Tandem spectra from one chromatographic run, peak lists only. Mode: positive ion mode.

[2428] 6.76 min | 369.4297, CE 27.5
57.071 1
71.086 1
80.949 5
81.071 1
90.977 2
96.922 2
96.962 2
96.965 2
107.967 4
123.117 2
164.921 20
232.908 7
324.326 2
327.079 51
328.082 2
369.429 100

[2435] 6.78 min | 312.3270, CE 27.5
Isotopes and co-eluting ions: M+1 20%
57.071 1
90.977 2
96.962 1
96.965 1
98.985 1
107.967 3
158.964 1
164.921 1
172.206 1
312.327 100

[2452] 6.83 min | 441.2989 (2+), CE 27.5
65.926 2
65.928 3
81.071 1
83.086 1
89.060 1
90.977 2
95.086 1
96.963 2
102.092 3
105.034 2
119.086 1
123.117 3
171.006 1
202.108 1
216.124 4
220.935 2
234.178 1
284.186 1
284.684 2
288.922 1
315.157 8
334.728 3
380.389 4
441.299 100
482.325 2
501.356 1
585.375 1
627.088 1

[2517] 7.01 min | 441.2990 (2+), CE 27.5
65.628 8
65.630 4
69.071 1
71.086 1
83.086 2
89.060 1
90.977 2
95.086 1
96.963 5
102.092 3
119.086 1
123.117 3
164.921 2
171.006 2
184.134 2
202.108 2
216.123 5
220.935 2
284.684 1
288.923 1
315.158 9
334.729 5
356.332 2
373.160 1
380.391 6
391.745 2
441.299 100
660.389 1

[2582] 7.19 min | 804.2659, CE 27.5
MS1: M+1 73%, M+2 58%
59.919 17
91.058 22
96.962 34
96.965 50
141.042 14
184.074 100
228.017 19
256.946 19
269.080 20
299.061 22
354.915 16
355.071 39
507.820 20
572.591 19
608.296 21
621.486 30
671.493 19
693.849 16

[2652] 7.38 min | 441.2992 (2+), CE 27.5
65.674 19
71.086 2
83.086 2
85.102 2
90.977 4
96.963 7
102.092 3
106.951 2
119.086 2
123.117 4
158.964 2
164.921 2
184.133 2
202.108 2
216.123 6
220.935 3
242.648 2
261.018 2
284.684 3
288.923 3
315.157 8
334.728 5
346.097 2
365.493 2
373.121 2
380.390 6
441.299 100
585.374 3

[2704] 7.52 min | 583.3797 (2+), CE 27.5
81.071 14
84.081 21
89.060 11
90.977 22
96.964 16
102.092 60
105.034 12
107.967 12
123.117 35
133.086 12
158.964 46
164.921 23
175.955 11
184.170 12
202.108 26
216.124 60
226.952 100
243.942 35
284.683 12
285.184 11
298.202 11
375.767 15
444.321 10
476.319 11
485.286 16
499.080 14
538.316 19
583.378 16

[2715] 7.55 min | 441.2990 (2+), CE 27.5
65.766 17
81.071 3
83.086 3
85.102 2
89.060 2
90.977 5
96.962 4
96.965 3
102.092 5
109.102 2
123.117 6
159.066 2
171.006 3
202.108 4
216.124 7
220.935 3
234.178 2
284.685 2
288.922 3
315.157 7
334.728 6
363.064 2
373.123 2
380.389 3
385.649 2
441.299 100
542.949 2
585.375 2

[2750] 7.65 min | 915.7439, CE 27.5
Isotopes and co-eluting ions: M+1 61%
96.964 8
329.173 6
469.330 73
469.366 100

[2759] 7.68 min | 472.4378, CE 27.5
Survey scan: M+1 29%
80.949 100
96.962 70
96.965 71
133.086 38
152.123 32
164.921 36
200.952 41
272.243 31
273.762 31
334.207 29
362.887 30
419.957 32
421.492 31

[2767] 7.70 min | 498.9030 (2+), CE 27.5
84.082 3
89.060 5
90.977 49
96.963 7
115.448 2
123.117 5
158.964 84
159.066 2
164.921 62
202.108 4
215.212 2
216.124 12
226.952 100
282.281 2
284.685 4
285.187 2
294.879 15
297.692 2
313.273 2
362.867 7
371.164 5
391.744 5
392.245 3
485.288 3
669.243 2
699.405 3

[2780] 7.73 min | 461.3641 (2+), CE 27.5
65.733 31
65.735 9
71.086 77
80.949 5
83.086 6
85.102 100
89.060 32
95.086 5
96.962 4
96.964 16
99.117 12
107.071 4
119.086 4
120.988 18
121.102 8
133.086 25
135.117 26
149.024 46
149.118 6
164.921 6
167.034 4
177.112 9
191.071 9
191.180 5
209.081 12
222.880 5
343.133 4
553.053 4

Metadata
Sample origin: Homo sapiens
Mass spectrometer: Thermo Q Exactive Orbitrap
Preparation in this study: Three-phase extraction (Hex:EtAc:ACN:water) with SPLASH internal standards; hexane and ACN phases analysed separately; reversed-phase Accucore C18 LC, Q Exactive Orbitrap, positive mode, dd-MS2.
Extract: acetonitrile phase (polar lipids)
Material: adipose tissue
Clinical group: healthy
This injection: sample source: Abdominal WAT; extraction phase: ACN
Study: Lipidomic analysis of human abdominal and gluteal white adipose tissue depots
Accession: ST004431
